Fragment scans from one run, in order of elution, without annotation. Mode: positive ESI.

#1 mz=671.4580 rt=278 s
276.126	100
653.404	76
361.278	71
140.071	70
248.090	63
489.261	58
166.052	52
314.272	51
636.167	49
654.395	40
234.153	39
81.033	35
296.255	34
635.390	34
656.385	33
655.197	31
636.359	31
315.274	31
360.279	31
160.095	30
331.130	30
111.080	30
342.275	29
170.119	28
481.289	28
309.124	27
342.256	27
466.168	26

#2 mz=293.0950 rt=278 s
278.247	100
268.262	17
279.249	10
249.101	8
276.233	7
277.091	7
105.071	6
293.097	5
278.096	5
250.096	5
251.110	5
260.236	5
279.091	4
95.084	4
109.101	4
268.085	4
93.070	4
121.101	3

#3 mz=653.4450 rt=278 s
509.055	100
276.120	49
566.201	30
360.272	30
342.261	26
510.060	26
166.052	22
274.104	19
296.265	18
497.108	18
111.080	16
297.260	16
478.246	16
635.385	16
314.275	16
467.038	16
314.259	15
622.129	15
326.259	15
550.206	15
294.135	14
135.041	14
140.072	14
543.114	14
109.065	13
622.153	12
457.106	12
511.067	12

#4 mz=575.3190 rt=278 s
557.279	100
472.199	66
478.226	63
556.271	48
447.173	32
558.298	30
559.228	20
512.358	18
575.320	18
558.264	18
437.158	18
380.122	18
443.138	17
236.150	16
533.248	16
473.204	16
346.131	15
288.164	15
449.119	15
411.168	14
546.181	14
539.271	14
427.185	14
458.221	14
483.144	14
109.064	14
532.168	13
457.133	13

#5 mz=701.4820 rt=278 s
288.120	100
360.273	52
109.065	43
274.105	35
180.067	21
135.043	18
289.129	18
342.266	18
375.120	15
262.107	15
154.086	14
109.028	14
443.298	14
296.256	13
543.129	13
686.305	12
625.198	11
292.115	11
665.403	11
576.176	11
401.125	11
684.187	10
232.097	10
524.005	10
480.115	10
448.204	10
135.037	9
651.382	9

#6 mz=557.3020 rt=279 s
540.280	100
542.237	86
541.296	78
267.105	77
400.173	64
494.244	64
386.104	63
538.271	62
512.247	61
348.179	60
384.107	60
539.245	59
541.212	59
373.176	57
478.301	53
539.215	52
278.182	49
482.116	48
470.192	47
359.135	47
466.157	46
440.132	46
154.085	45
513.179	45
343.119	44
515.130	44
496.223	43
515.293	43

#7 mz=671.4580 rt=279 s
654.154	100
654.191	96
636.163	93
489.268	93
135.041	93
154.087	93
330.062	90
229.084	88
360.272	86
617.360	85
511.124	84
425.115	82
504.204	79
630.436	76
654.396	76
654.266	75
656.307	73
639.305	72
652.222	64
438.089	63
195.065	62
151.039	61
530.243	59
127.035	58
297.079	58
496.133	58
109.065	58
653.343	57

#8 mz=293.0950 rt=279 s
278.246	100
268.260	12
279.249	7
241.085	7
219.079	7
253.066	6
257.116	6
107.095	6
119.085	6
249.102	5
264.138	5
277.139	5
249.084	5
277.062	5
225.092	5

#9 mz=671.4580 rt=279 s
489.261	100
621.293	60
507.259	49
513.104	37
636.170	37
507.296	36
630.435	36
473.133	34
321.134	26
185.100	25
640.315	25
631.274	25
140.070	25
562.127	24
655.183	23
304.113	23
500.130	23
641.316	22
655.327	22
360.233	22
405.259	21
439.156	21
419.122	20
653.406	20
566.206	20
383.123	19
123.083	19
515.118	19

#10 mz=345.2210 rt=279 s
245.201	100
244.193	58
174.115	49
274.167	40
280.263	26
231.185	17
246.204	17
298.273	13
330.229	12
275.171	9
326.269	7
229.169	7
281.265	6
161.107	6
175.118	6
259.143	6
159.091	5
149.107	4
327.242	4
282.277	4

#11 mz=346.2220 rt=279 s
245.201	100
244.193	58
174.115	50
274.167	40
246.204	21
231.185	16
330.230	13
275.170	9
229.170	8
161.107	7
175.119	7
281.265	7
159.091	6
259.143	5
327.243	5
149.106	4
331.233	4
299.277	4
271.217	4

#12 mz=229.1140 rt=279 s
172.099	100
173.105	38
160.098	17

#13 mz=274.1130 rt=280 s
259.143	100
241.132	40
213.138	17
260.148	16
242.137	9
187.123	9
154.087	7
257.166	5
246.146	4
257.008	4
213.151	3
260.234	3
260.090	3
246.107	2
214.139	2
91.055	2
256.260	2

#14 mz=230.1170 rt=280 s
172.100	100
173.104	45
174.114	27
160.098	25
230.118	24

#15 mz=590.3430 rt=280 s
571.302	100
572.303	63
486.212	35
573.302	17
487.210	15
468.194	8
590.347	8
499.248	8
554.299	7
456.186	7
473.199	7
407.168	6
406.167	6
469.193	6
553.290	6
425.193	6
488.215	6
472.196	6
168.102	5
460.224	5
574.310	5
423.171	5
443.198	5
441.189	5
485.236	5
333.129	4
471.214	4
555.307	4

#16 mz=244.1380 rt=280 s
229.169	100
174.114	30
230.174	18
227.034	17
191.070	15
227.015	14
187.119	14
161.063	10
187.132	9
173.058	9
154.082	9
217.085	7
228.073	7
171.048	7
200.074	6
220.095	6
217.049	6
230.045	6
201.097	6
159.094	6
169.106	5
229.097	5

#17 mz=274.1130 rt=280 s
259.144	100
154.086	95
241.131	34
248.090	27
260.155	20
246.148	19
257.006	17
246.113	17
259.117	16
259.025	14
230.085	14
258.113	13
258.077	13
222.075	13
234.076	13
136.077	13
274.111	12
213.140	12
109.065	11
220.101	11
202.087	11
91.056	11
231.099	10
245.045	10
249.094	9
155.087	9

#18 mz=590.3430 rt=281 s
571.299	100
572.299	53
486.213	46
471.210	43
168.101	22
472.197	21
360.106	20
454.189	19
487.208	19
472.223	18
473.197	18
573.305	18
488.216	12
154.086	11
463.064	11
425.187	10
469.196	10
272.130	10
318.048	9
315.122	9
572.231	8
364.071	8
318.067	8
421.166	8
575.275	8
424.185	8
344.126	8
321.062	8

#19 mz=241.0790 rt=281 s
229.167	100
174.115	72
199.072	43
227.029	33
215.073	30
213.132	29
216.079	24
215.096	23
213.099	20
226.056	20
225.056	18
227.047	18
199.112	18
141.068	17
201.066	15
202.057	14
227.071	14

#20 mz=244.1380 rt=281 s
229.169	100
154.088	74
174.114	46
227.035	39
228.071	37
231.089	29
155.087	27
119.084	25
218.051	23
139.063	23
161.063	22
186.066	21
230.043	20
218.154	20
205.132	19
188.036	19
140.077	19
200.070	17
175.152	17
109.061	17
80.063	16
147.081	16
215.098	16
217.030	16
205.080	15
228.098	15
185.079	15

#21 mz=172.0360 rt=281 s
159.094	100
143.088	42
157.073	41
91.104	40
144.079	39
145.069	35
130.068	24
147.082	23
155.079	19
156.078	18
91.059	17
156.065	17
115.058	14
152.057	14
130.041	13
158.067	12
160.049	12
154.058	12
160.088	12
131.998	12
147.050	11
117.069	11
119.088	10
128.062	10
131.064	10
112.956	10
144.103	10
145.098	10

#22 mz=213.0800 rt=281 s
195.057	100
187.076	49
175.057	41
166.068	31
195.026	29
159.041	28
184.089	28
199.076	27
194.083	26
153.070	24
171.086	24
175.043	23
156.050	23
171.045	23
186.095	21
161.022	21
153.009	21
128.059	20
140.049	20
132.081	19
169.067	19
196.056	18
197.057	18

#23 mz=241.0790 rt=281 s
229.173	100
213.091	89
227.035	77
198.066	76
229.158	56
157.064	55
214.105	50
213.134	43
203.035	41
226.064	34
187.072	31
215.105	30
230.177	28
185.981	27
226.097	27
199.078	27
199.036	26
201.086	26
129.065	25
201.125	24
215.061	23
225.058	23
142.073	22

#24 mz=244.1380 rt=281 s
154.087	100
229.079	37
229.171	37
174.119	36
230.066	33
190.052	29
230.104	28
190.121	27
139.063	26
152.072	23
229.107	22
227.035	22
187.073	20
218.147	19
230.089	19
201.094	19
198.098	17
230.175	16
218.031	16
204.097	15
117.072	15
201.058	15
203.032	15
228.074	14
220.144	14

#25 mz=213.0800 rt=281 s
185.097	100
185.054	87
186.064	86
157.105	74
184.073	71
195.052	67
169.065	52
196.078	47
171.086	46
198.102	43
144.081	38
142.061	37
198.067	37
132.083	36
121.026	35
156.062	35
199.041	34
194.102	34
176.015	31
183.055	31

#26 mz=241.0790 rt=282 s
227.073	100
213.086	57
142.075	52
229.176	52
174.122	47
229.164	41
143.083	40
224.072	39
213.143	38
172.099	38
225.053	36
197.054	29
214.082	29
216.065	28
173.063	27
198.018	26
223.071	26
199.075	25
227.107	25
187.066	23
226.062	23
149.019	23
238.285	23

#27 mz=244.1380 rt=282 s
229.171	100
229.054	84
187.035	82
154.085	68
227.075	67
227.037	59
201.038	59
163.036	58
218.068	51
153.070	49
230.103	47
229.104	42
202.099	37
173.136	37
230.044	37
226.064	36
229.039	35
217.126	32
217.085	32

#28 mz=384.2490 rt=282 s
320.258	100
278.248	47
366.264	31
296.258	29
321.262	22
338.268	13
279.250	11
324.253	10
280.262	9
308.257	8
367.266	8
322.270	7
342.263	6
297.262	6
306.242	6
314.268	4
133.101	4
307.235	3
339.270	3
266.247	3
325.253	3
243.210	2
255.232	2

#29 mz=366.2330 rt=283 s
278.248	100
320.258	88
279.250	22
321.261	22
296.259	16
324.062	16
297.073	15
296.066	10
321.078	8
306.245	7
295.057	7
339.086	7
133.100	7
324.251	7
243.214	6
338.272	5
279.066	4
289.216	4
325.070	4
261.221	4
338.079	4
113.096	4
323.053	3
322.262	3
105.070	3
280.261	3
297.262	2
91.053	2

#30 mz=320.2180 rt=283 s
278.248	100
306.243	25
279.250	16
280.261	10
296.067	5
302.248	5
133.102	4
208.170	4
295.059	3
243.210	3
113.096	2
288.229	2
260.238	2
91.056	2
131.085	2

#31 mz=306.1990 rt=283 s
278.247	100
288.231	58
279.253	26
194.152	14
195.173	14
289.233	13
178.122	12
161.097	9
133.102	9
105.071	9
113.095	7
176.145	7
131.087	7
292.119	7

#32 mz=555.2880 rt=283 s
537.259	100
414.190	82
538.256	62
494.253	53
358.129	40
412.174	34
499.205	24
509.264	23
386.199	21
520.236	20
539.263	17
493.266	17
495.254	16
415.195	15
481.194	15
510.242	14
385.186	13
510.268	12
330.124	12
512.257	11
424.213	11
396.177	11
387.196	10
454.179	9
438.178	9
332.157	9
413.219	8
143.091	8

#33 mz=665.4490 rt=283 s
296.256	100
314.267	73
360.274	68
342.262	61
290.138	60
288.124	56
111.081	43
278.247	39
180.064	38
109.063	35
336.142	32
324.253	27
649.402	24
170.116	23
486.346	21
647.387	20
154.084	19
222.077	17
297.260	17
468.329	16
308.152	14
157.089	14
266.247	13
361.276	12
280.263	12
377.174	11
272.127	10
487.346	9

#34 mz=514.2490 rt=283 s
514.243	100
484.193	17
471.185	13
373.122	8
472.193	8
236.151	7
415.142	7
414.148	7
496.188	6
335.092	5
496.358	5
392.129	5
496.242	4
496.218	4
355.120	4
486.204	4
497.188	4
431.115	3
301.140	3
482.200	3
396.106	3
317.103	3
345.127	3
498.177	3
359.148	3
498.209	3
440.170	3
373.148	3

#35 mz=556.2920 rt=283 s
281.151	100
537.259	83
414.193	67
412.174	44
494.257	43
358.129	37
538.246	37
386.187	31
539.271	30
412.203	25
414.174	23
384.149	22
332.152	22
415.202	22
427.172	19
386.205	18
470.190	17
520.230	17
251.178	17
359.132	16
337.072	16
493.250	16
387.201	16
481.203	15
425.214	15
541.350	15
384.177	14
442.163	14

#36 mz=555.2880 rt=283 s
537.259	100
414.190	79
538.258	57
510.254	47
386.194	45
511.250	44
412.173	40
494.235	30
384.149	30
332.151	29
384.179	26
539.259	26
509.267	25
494.262	23
538.223	22
452.170	22
520.223	21
330.137	19
537.215	18
513.266	18
512.267	17
538.196	16
500.200	16
274.040	16
493.233	16
180.104	15
373.123	14
499.207	14

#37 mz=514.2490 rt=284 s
484.202	100
359.164	57
496.191	55
496.361	52
236.147	48
301.142	45
371.124	44
327.123	41
471.185	41
373.124	39
367.147	36
496.236	34
301.127	34
285.120	32
499.242	31
482.237	30
485.198	29
412.171	29
430.182	27
219.103	27
398.116	27
452.338	26
368.082	26
444.136	25
383.121	25
297.046	25
457.176	24
500.174	23

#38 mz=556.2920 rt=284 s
281.146	100
495.252	69
470.176	65
384.146	63
414.190	63
538.271	53
537.249	48
412.182	46
537.279	44
427.191	42
415.192	41
511.235	38
494.260	35
425.140	35
410.139	34
482.138	32
515.124	32
276.120	30
470.198	29
538.169	29
537.217	29
371.109	29
375.221	28
539.274	28
270.078	28
385.051	28
386.201	27
524.182	27

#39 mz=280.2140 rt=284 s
164.106	100
201.044	79
180.103	67
133.037	29
263.144	26
262.116	24
202.051	23
179.119	21

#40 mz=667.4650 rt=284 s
290.137	100
360.273	79
342.263	74
296.255	67
314.268	58
649.410	50
308.149	37
180.066	35
297.261	29
343.267	29
111.081	29
296.268	23
154.085	23
336.144	22
361.280	21
196.096	20
315.270	19
278.245	19
288.126	18
222.074	18
291.137	17
492.253	17
137.058	17
170.116	16
631.395	15
650.412	15
279.250	14
266.247	14

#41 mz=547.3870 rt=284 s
435.070	100
436.071	31
309.075	29
351.088	27
219.112	17
530.140	14
379.079	14
321.072	13
323.088	11
311.085	10
349.068	10
154.086	10
529.342	10
489.154	10
324.093	10
530.333	9
530.237	8
367.085	8
445.153	7
363.093	7
517.155	7
377.061	7
325.074	7
487.155	7
415.144	7
457.131	6
502.152	6
236.150	6

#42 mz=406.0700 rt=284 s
388.248	100
389.252	29
289.142	18
163.076	16
217.121	14
378.097	14
350.104	13
288.161	12
307.157	11
245.117	10
388.202	9
308.153	7
350.090	6
390.242	6
215.104	5
389.208	5
390.208	5
294.112	5
271.123	4
290.147	4
391.111	4
379.107	4
135.080	4
367.075	4
322.108	3
364.106	3
341.068	3
351.102	3

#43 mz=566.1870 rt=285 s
367.079	100
395.074	30
368.083	20
324.061	15
339.083	14
154.086	11
323.093	9
396.082	8
325.071	8
351.079	8
323.058	8
366.072	7
551.277	7
297.076	6
520.153	6
550.283	5
262.140	5
341.102	5
309.073	5
338.078	5
321.078	4
369.095	4
435.078	4
435.053	4
388.249	4
521.165	4
295.062	4
349.075	4

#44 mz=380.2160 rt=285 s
320.257	100
278.247	45
366.262	37
296.256	32
217.122	23
338.269	17
334.235	15
324.250	12
342.267	10
362.229	10
280.265	10
308.255	9
322.271	8
306.246	7
191.141	7
219.136	6
362.304	5
189.125	4
336.250	4
362.158	4
243.213	4
334.109	4
335.241	4
118.122	3
337.104	3
314.273	3

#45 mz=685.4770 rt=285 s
314.268	100
667.406	84
296.264	84
135.046	73
180.068	71
290.135	65
308.153	64
221.121	61
361.276	52
483.169	44
288.123	40
109.068	39
360.275	38
342.267	37
489.127	37
489.181	36
109.028	34
255.236	34
357.239	33
533.212	33
324.267	32
634.186	32
262.110	31
654.375	31
232.097	30
472.155	30
652.185	30
380.109	30

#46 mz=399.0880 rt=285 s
384.274	100
296.258	43
342.263	42
278.247	35
324.253	33
280.263	21
320.257	16
306.243	13
338.267	13
340.249	11
356.277	8
295.226	8
366.263	7
385.278	6
253.217	5
314.270	5
360.273	4
113.095	4
336.254	4
297.260	4
133.101	4
381.095	4
294.237	4
217.194	3
266.247	3
343.263	3
340.287	3
135.117	3

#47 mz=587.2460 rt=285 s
470.107	100
166.085	64
571.302	59
182.082	58
281.187	58
486.215	37
471.112	29
472.196	22
180.102	21
196.094	20
569.287	17
484.124	16
154.087	15
398.121	13
204.100	13
487.206	12
426.115	12
265.185	12
485.123	11
485.167	11
570.201	11
454.182	10
296.259	10
183.086	9
552.285	9
470.173	9
355.125	9
336.119	9

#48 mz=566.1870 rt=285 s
367.081	100
368.090	36
395.075	32
192.065	27
262.147	19
339.086	15
324.062	13
435.074	13
566.182	13
323.052	11
309.073	11
154.090	11
533.272	10
474.235	10
351.090	10
325.072	10
550.192	10
478.134	10
548.157	10
547.281	9
129.083	9
323.082	9
396.080	9
466.188	9
520.160	9
366.068	9
388.262	8
244.137	8

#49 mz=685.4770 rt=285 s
667.420	100
668.403	70
109.031	60
221.116	53
154.085	46
360.272	46
290.138	46
153.058	44
135.042	39
649.400	39
137.061	35
288.118	34
625.380	32
299.043	32
314.268	32
169.050	32
460.150	30
669.357	30
109.063	29
486.127	28
653.172	28
408.152	27
258.151	26
670.215	26
361.283	26
138.094	25
359.154	25
505.131	24

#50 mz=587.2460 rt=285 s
470.107	100
182.082	61
166.086	54
281.186	47
471.114	33
571.294	31
486.209	24
569.284	18
398.121	14
282.191	14
204.102	14
180.101	13
164.071	12
571.317	12
167.093	11
426.117	11
265.193	11
572.302	10
486.228	9
472.195	9
410.122	9
188.106	9
470.182	9
168.100	7
472.118	7
452.168	6
484.131	6
336.124	6

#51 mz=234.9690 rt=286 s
193.051	100
150.126	75
217.044	73
218.080	68
220.174	65
207.121	61
110.103	60
191.077	55
218.040	54
180.039	52
179.091	50
165.053	49
219.067	48
220.072	48
195.113	47
89.064	46

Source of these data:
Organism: Lecanicillium psalliotae
Instrument: Xevo TQ MS
Medium: brown rice
Strain: H35
Title: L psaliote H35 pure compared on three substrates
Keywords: Hyperparasite fungi
